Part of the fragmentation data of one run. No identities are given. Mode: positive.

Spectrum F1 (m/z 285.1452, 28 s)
    197.0911	100
    241.0815	65
    285.1459	64
    270.1191	35
    226.1337	34
    152.0547	21
    195.1156	13
    225.1239	12
    224.1121	12
    138.0558	11
    239.1017	10
    198.0973	10
    211.1084	10
    149.0702	10
    153.0409	10
    242.0838	8
    195.0726	8
    150.0502	5

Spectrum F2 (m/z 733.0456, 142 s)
    622.0316	100
    644.0053	50
    149.0122	37
    377.0189	26
    131.0025	26
    602.0159	17
    623.0368	16
    167.0213	12

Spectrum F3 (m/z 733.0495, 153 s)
    622.0257	100
    644.0093	94
    131.0026	44
    377.0125	36
    623.0349	35
    149.0129	30

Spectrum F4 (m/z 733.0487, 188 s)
    622.0307	100
    149.0116	61
    377.0145	55
    644.0041	48
    130.9980	25
    135.0043	16
    167.0182	15
    397.0217	13

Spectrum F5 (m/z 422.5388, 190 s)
    149.0132	100
    131.0040	74
    393.9768	22
    167.0194	20

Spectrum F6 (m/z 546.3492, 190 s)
    546.3487	100
    352.2345	32
    396.2609	25
    440.2843	21
    308.2031	13
    353.2371	8
    397.2634	7
    264.1778	6
    246.1647	5
    441.2958	4
    484.3165	4
    220.1582	3

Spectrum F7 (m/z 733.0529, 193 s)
    622.0282	100
    644.0197	31
    377.0164	29
    131.0011	25
    149.0139	15
    623.0380	14
    623.0049	11

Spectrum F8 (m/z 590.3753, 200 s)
    590.3745	100
    396.2590	22
    440.2873	20
    352.2327	15
    484.3143	8
    441.2877	7
    528.3352	5
    290.1939	5
    397.2637	5
    246.1706	4
    308.2090	4
    353.2378	3
    334.2195	2
    485.3105	2
    529.3416	2
    202.1446	2
    247.1760	1
    398.2675	1

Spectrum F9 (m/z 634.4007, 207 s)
    634.4008	100
    440.2861	21
    484.3124	21
    396.2599	16
    352.2344	7
    528.3408	5
    441.2875	5
    290.1966	4
    397.2632	4
    485.3132	4
    246.1695	4
    572.3603	2
    334.2259	2
    308.2074	2
    114.0925	1
    529.3427	1
    353.2378	1
    202.1432	1

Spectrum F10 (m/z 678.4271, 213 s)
    678.4257	100
    440.2849	15
    484.3116	14
    528.3368	13
    396.2587	13
    352.2331	5
    616.3906	4
    485.3165	4
    441.2885	4
    246.1685	3
    572.3692	3
    334.2189	3
    308.2092	3
    397.2616	2
    529.3500	2
    290.1947	2
    365.1396	2
    353.2386	1

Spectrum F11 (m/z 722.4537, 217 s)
    722.4532	100
    528.3390	12
    484.3124	11
    440.2881	6
    572.3630	6
    396.2607	3
    529.3408	3
    616.3934	3
    485.3181	2
    290.1988	2
    573.3705	2
    334.2238	2
    246.1688	2
    441.2942	1
    378.2512	1
    617.3949	1
    352.2319	1
    486.3257	1

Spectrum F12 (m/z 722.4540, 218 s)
    722.4531	100
    484.3120	12
    440.2844	11
    528.3394	11
    572.3655	9
    396.2580	5
    290.1953	3
    485.3133	3
    529.3429	3
    573.3721	3
    441.2884	2
    660.4177	2
    334.2247	2
    352.2306	2
    378.2439	2
    397.2603	1
    246.1693	1
    422.2863	1

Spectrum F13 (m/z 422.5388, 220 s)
    131.0018	100
    149.0121	98
    167.0249	37
    98.9764	26
    393.9689	24
    112.9876	20

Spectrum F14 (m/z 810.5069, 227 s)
    810.5062	100
    528.3361	10
    616.3915	7
    572.3640	7
    484.3135	6
    622.0335	5
    440.2871	4
    660.4082	4
    334.2254	3
    573.3689	3

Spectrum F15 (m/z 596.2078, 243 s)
    596.2067	100
    545.2399	30
    545.7375	6
    536.7434	5
    546.2408	5
    593.2114	5
    594.2176	5
    536.2295	4

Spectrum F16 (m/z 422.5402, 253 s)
    131.0024	100
    149.0120	59
    327.4919	24
    297.4891	20
    307.4929	20
    288.4833	19
    376.5166	18
    393.9712	16
    385.5194	14

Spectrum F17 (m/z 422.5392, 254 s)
    131.0020	100
    149.0135	81
    376.5197	24
    167.0217	20

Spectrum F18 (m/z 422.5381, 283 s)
    131.0013	100
    149.0122	63
    167.0219	24
    331.9535	23
    112.9925	19
    98.9743	18
    393.9744	16

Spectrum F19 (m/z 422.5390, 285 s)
    149.0109	100
    131.0020	89
    167.0216	33
    134.9974	32

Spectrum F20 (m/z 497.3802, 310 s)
    170.1549	100
    346.2581	15
    171.1562	12
    302.2304	11
    390.2873	9
    258.2069	8
    303.2405	5

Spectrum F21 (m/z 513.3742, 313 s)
    170.1546	100
    171.1581	15
    496.3438	7
    370.2439	7
    184.0735	5

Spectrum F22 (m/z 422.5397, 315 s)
    131.0019	100
    149.0123	97
    327.4994	26
    328.4959	25
    317.5009	22
    298.4870	20
    338.4920	20
    376.5110	20
    167.0291	20

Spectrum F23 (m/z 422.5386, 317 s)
    131.0012	100
    149.0144	54
    167.0251	17
    170.1516	14

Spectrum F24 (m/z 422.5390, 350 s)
    131.0025	100
    149.0109	89
    98.9764	24
    393.9601	18

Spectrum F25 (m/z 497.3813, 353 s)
    198.1859	100
    199.1881	12
    480.3506	5

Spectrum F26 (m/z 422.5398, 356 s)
    149.0132	100
    131.0025	84
    298.4849	27
    167.0235	25
    327.4944	25
    376.5190	25

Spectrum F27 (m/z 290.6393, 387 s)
    226.2163	100
    184.0740	86
    124.9992	46
    240.0985	29
    198.9672	25
    136.9316	22
    227.2215	22
    162.9476	21
    104.1067	21
    180.9566	19
    181.0247	15
    166.0612	14
    86.0976	13
    216.9790	12
    112.9907	12
    154.9416	12
    210.9693	9
    98.9850	8

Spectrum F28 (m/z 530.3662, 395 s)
    530.3665	100
    184.0722	27
    104.1057	7
    375.1498	6
    313.1707	5
    331.1819	4
    332.1904	3

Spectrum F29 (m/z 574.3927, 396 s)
    574.3915	100
    104.1086	12
    184.0728	10
    386.2799	9
    457.2328	8
    385.2782	6
    116.0681	6
    497.1966	5
    387.2760	5

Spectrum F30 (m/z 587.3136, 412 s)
    531.2491	100
    104.1071	50
    532.2526	19
    146.9812	17
    367.1949	12
    184.0732	11
    587.3215	10
    550.3375	8
    503.1816	7
    385.2747	7
    304.1482	5
    86.0974	5
    505.2025	4

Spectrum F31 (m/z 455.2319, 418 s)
    313.2744	100
    143.0340	89
    145.0500	87
    314.2758	25
    225.0053	23
    282.2790	17
    375.2470	10
    399.1763	8
    144.0384	6
    146.0536	6
    99.0078	5
    315.2769	5
    179.0006	4
    98.9867	4
    283.2828	4

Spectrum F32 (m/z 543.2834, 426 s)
    143.0339	100
    145.0490	86
    225.0061	52
    184.0730	24
    339.2884	17
    146.9811	12
    463.3031	11
    206.9974	11
    485.2692	9
    146.0526	9
    99.0452	7
    133.0865	7
    226.0077	7
    144.0394	7
    195.1227	6
    151.0952	5
    341.2627	5
    179.0002	5

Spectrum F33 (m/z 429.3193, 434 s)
    426.3198	100
    427.3230	42
    429.3207	14

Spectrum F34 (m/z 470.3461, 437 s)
    470.3464	100
    327.2889	1
    217.1044	1

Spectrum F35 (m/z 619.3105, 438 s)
    619.3104	100
    540.0065	11
    477.9888	5
    558.0172	4
    499.3609	3
    455.9891	3
    475.9926	2
    393.9692	2
    415.9720	1
    413.9766	1
    539.3528	1
    541.0092	1
    331.9543	1
    500.3654	1
    457.9860	1
    351.9612	1
    291.9362	1

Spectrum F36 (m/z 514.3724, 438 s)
    514.3741	100
    177.1110	7
    339.2843	7
    133.0861	6
    340.2938	5
    359.2122	4

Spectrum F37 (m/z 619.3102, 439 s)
    619.3104	100
    540.0061	26
    477.9907	9
    558.0198	9
    475.9929	6
    393.9692	5
    415.9725	4
    499.3640	3
    455.9879	3
    413.9778	3
    541.0108	2
    133.0848	2
    500.3693	2
    351.9624	2
    289.9426	1
    89.0602	1
    331.9524	1
    177.1133	1

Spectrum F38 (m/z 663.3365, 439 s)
    663.3365	100
    543.3856	2
    563.4044	2
    561.3965	1
    562.4030	1
    544.3949	1

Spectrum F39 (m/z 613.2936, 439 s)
    613.2928	100
    533.3392	35
    534.3401	11
    489.3080	6
    251.0822	5
    277.0942	4
    445.2906	3
    184.0723	3
    535.3392	3
    517.3553	3
    375.2384	3
    499.3647	2
    490.3156	2
    207.0570	2

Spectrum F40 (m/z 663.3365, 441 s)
    663.3370	100
    133.0848	3
    543.3887	2
    563.4037	2
    177.1116	1
    89.0602	1
    561.3983	1
    622.0306	1
    562.4021	1
    184.0727	1
    583.4393	1
    257.2504	1
    415.2531	1
    583.3859	1
    544.3957	1
    85.1023	1

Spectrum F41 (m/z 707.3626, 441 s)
    707.3630	100
    607.4295	4
    605.4274	2
    606.4260	2
    587.4132	1
    608.4384	1
    584.4734	1

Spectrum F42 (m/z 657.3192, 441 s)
    561.3967	100
    657.3165	34
    562.4012	30
    577.3661	11
    563.4043	4

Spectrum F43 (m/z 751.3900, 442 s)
    751.3893	100
    651.4582	5
    650.4533	4
    649.4503	3
    652.4609	1
    628.5002	1
    631.4405	1
    133.0867	1

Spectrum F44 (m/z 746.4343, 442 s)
    649.4503	100
    650.4534	38
    184.0735	13
    651.4559	9

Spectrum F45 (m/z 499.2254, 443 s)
    407.1784	100
    425.1877	64
    345.2314	61
    301.2089	34
    426.1896	20
    327.2227	19
    408.1845	17
    346.2337	13
    275.1919	11
    443.1988	11
    409.1744	10
    319.2131	8
    184.0793	8
    283.1938	7
    257.1747	6
    347.2374	5
    407.1145	5
    427.1867	5

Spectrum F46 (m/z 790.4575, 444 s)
    693.4766	100
    184.0735	47
    694.4780	37
    695.4799	8
    788.6190	6

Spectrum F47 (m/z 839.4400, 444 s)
    839.4420	100
    738.5056	11
    739.5112	7
    737.5050	4
    133.0846	2
    177.1120	2
    651.5386	2
    740.5103	2
    716.5470	1
    89.0616	1
    184.0759	1
    759.5590	1
    837.5117	1
    653.5498	1
    760.5745	1
    741.5138	1
    836.4247	1
    652.5413	1

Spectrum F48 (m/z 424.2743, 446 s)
    131.0014	100
    149.0094	75
    336.3279	29

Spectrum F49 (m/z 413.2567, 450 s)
    151.0989	100
    89.0608	75
    133.0861	29
    124.9919	21
    333.2972	19
    149.0157	17

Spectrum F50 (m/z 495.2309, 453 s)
    495.2307	100
    415.2733	51
    345.2302	34
    433.2831	26
    389.2568	24
    301.2028	17
    416.2759	14
    327.2215	13
    275.1880	12
    371.2472	10
    434.2888	8
    257.1792	7
    390.2613	6
    319.2163	6
    346.2344	5
    207.0554	4
    363.2448	4
    372.2502	4

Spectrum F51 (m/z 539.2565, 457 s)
    539.2560	100
    459.3003	51
    460.3017	16
    415.2721	13
    433.2833	13
    389.2570	12
    345.2294	10
    251.0790	9
    233.0691	8
    416.2743	5
    207.0548	5
    301.2072	4
    371.2465	4
    434.2826	3
    189.0433	3
    390.2572	3
    184.0747	3
    327.2160	2

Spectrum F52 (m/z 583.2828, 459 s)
    583.2836	100
    503.3266	42
    504.3299	11
    459.2996	11
    251.0800	5
    233.0697	5
    277.0963	4
    415.2728	4
    207.0553	3
    433.2869	3
    460.3031	3
    505.3289	2
    189.0423	2

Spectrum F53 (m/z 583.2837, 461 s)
    583.2833	100
    503.3261	49
    251.0818	14
    306.2823	13
    459.2953	11
    277.0927	10
    504.3288	8
    233.0743	7
    460.2985	5
    433.2849	5
    303.1178	5
    558.0214	5
    207.0558	4
    415.2816	4
    501.3768	4

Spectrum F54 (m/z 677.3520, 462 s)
    677.3525	100
    557.4041	2
    577.4194	1
    575.4113	1
    558.4073	1
    576.4109	1

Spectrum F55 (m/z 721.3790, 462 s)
    721.3777	100
    621.4450	3
    598.4887	3
    619.4366	2
    620.4407	2
    671.3372	1
    599.4921	1
    133.0858	1

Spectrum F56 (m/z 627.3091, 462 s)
    627.3068	100
    624.0375	57
    547.3510	34
    625.0286	10
    548.3558	9
    503.3322	8
    459.3028	7
    277.0952	7
    542.0144	6
    623.0449	4
    251.0787	4
    560.0169	3
    184.0697	3
    457.9840	3

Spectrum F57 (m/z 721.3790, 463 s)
    721.3788	100
    621.4465	3
    620.4434	2
    619.4395	2
    601.4279	1
    133.0867	1
    622.4507	1
    177.1116	1

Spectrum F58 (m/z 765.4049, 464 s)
    765.4048	100
    665.4716	5
    664.4714	4
    184.0731	4
    663.4637	3
    642.5165	2
    133.0868	1
    666.4710	1
    645.4587	1
    177.1113	1
    185.0781	1

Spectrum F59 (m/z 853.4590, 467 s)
    853.4567	100
    752.5254	9
    133.0856	6
    751.5176	6
    753.5276	6
    184.0718	4
    754.5378	3
    183.2111	2
    177.1091	2
    850.5875	2
    471.2350	2

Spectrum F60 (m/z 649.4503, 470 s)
    649.4508	100
    647.3395	13
    337.1041	4
    184.0726	4
    502.4079	2
    270.3165	1
    370.3322	1
    235.0376	1

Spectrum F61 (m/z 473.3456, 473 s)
    473.3446	100
    471.2378	13
    142.9364	2
    391.2821	1
    195.1242	1

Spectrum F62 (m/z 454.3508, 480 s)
    454.3511	100
    173.0785	1

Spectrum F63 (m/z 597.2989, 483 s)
    597.2985	100
    517.3422	41
    518.3431	13
    473.3131	10
    233.0702	7
    277.0944	6
    474.3121	4
    207.0542	4
    251.0768	4
    429.2932	4
    519.3464	2
    403.2780	2

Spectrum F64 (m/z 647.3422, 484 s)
    647.3417	100
    527.3955	2
    133.0851	1
    528.3957	1
    567.3816	1
    645.3180	1

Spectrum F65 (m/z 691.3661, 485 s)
    691.3683	100
    591.4358	1
    571.4200	1
    308.2963	1
    590.4335	1
    589.4304	1
    568.4807	1

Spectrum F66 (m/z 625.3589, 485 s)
    622.0285	100
    545.4025	29
    623.0327	27
    540.0053	10
    546.4075	9
    558.0174	4
    477.9900	4

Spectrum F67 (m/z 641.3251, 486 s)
    641.3257	100
    561.3706	28
    562.3720	9
    592.8810	8
    133.0859	7
    592.3779	7
    277.0985	6
    251.0791	5
    89.0610	5
    517.3468	4
    593.3868	4
    177.1114	3
    207.0575	3
    233.0710	3
    459.2770	3
    518.3419	2
    545.4045	2
    563.3684	2

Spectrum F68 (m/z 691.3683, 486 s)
    691.3676	100
    571.4185	2
    591.4358	2
    133.0856	1
    89.0593	1
    589.4274	1
    177.1115	1
    590.4337	1
    572.4227	1
    688.3713	1
    687.8806	1

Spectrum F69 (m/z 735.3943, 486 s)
    735.3940	100
    635.4623	2
    634.4596	2
    184.0717	1
    633.4567	1
    615.4425	1
    636.4656	1
    133.0850	1
    732.4037	1

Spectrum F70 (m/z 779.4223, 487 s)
    779.4202	100
    678.4854	4
    679.4857	4
    677.4839	3
    184.0724	1
    656.5318	1
    133.0873	1
    680.4919	1
    729.3785	1
    177.1122	1
    659.4682	1

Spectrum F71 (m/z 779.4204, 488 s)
    779.4199	100
    678.4867	4
    679.4848	3
    677.4813	2
    184.0741	2
    133.0872	2
    89.0604	1
    680.4845	1
    177.1109	1
    659.4791	1
    699.5272	1
    197.2269	1

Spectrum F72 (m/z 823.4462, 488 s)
    823.4464	100
    184.0734	11
    722.5089	7
    723.5173	5
    721.5080	2
    133.0865	2
    724.5146	2
    177.1130	1
    743.5585	1
    89.0605	1
    329.3049	1
    700.5599	1
    185.0727	1

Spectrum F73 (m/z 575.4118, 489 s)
    575.4140	100
    526.3403	47
    526.8419	33
    527.3450	9
    573.2989	6
    341.1790	5
    527.8410	3
    133.0854	3

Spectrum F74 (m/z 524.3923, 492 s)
    524.3933	100
    435.2112	21
    341.1797	17
    373.2637	15
    453.2215	12
    184.0720	7
    133.0858	6
    342.1880	6
    478.3287	4

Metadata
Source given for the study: food metagenome
MS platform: maXis
Sample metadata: material: cod
Dataset: GFOP - subsets - Qemistree
Keywords: food, global foodomics
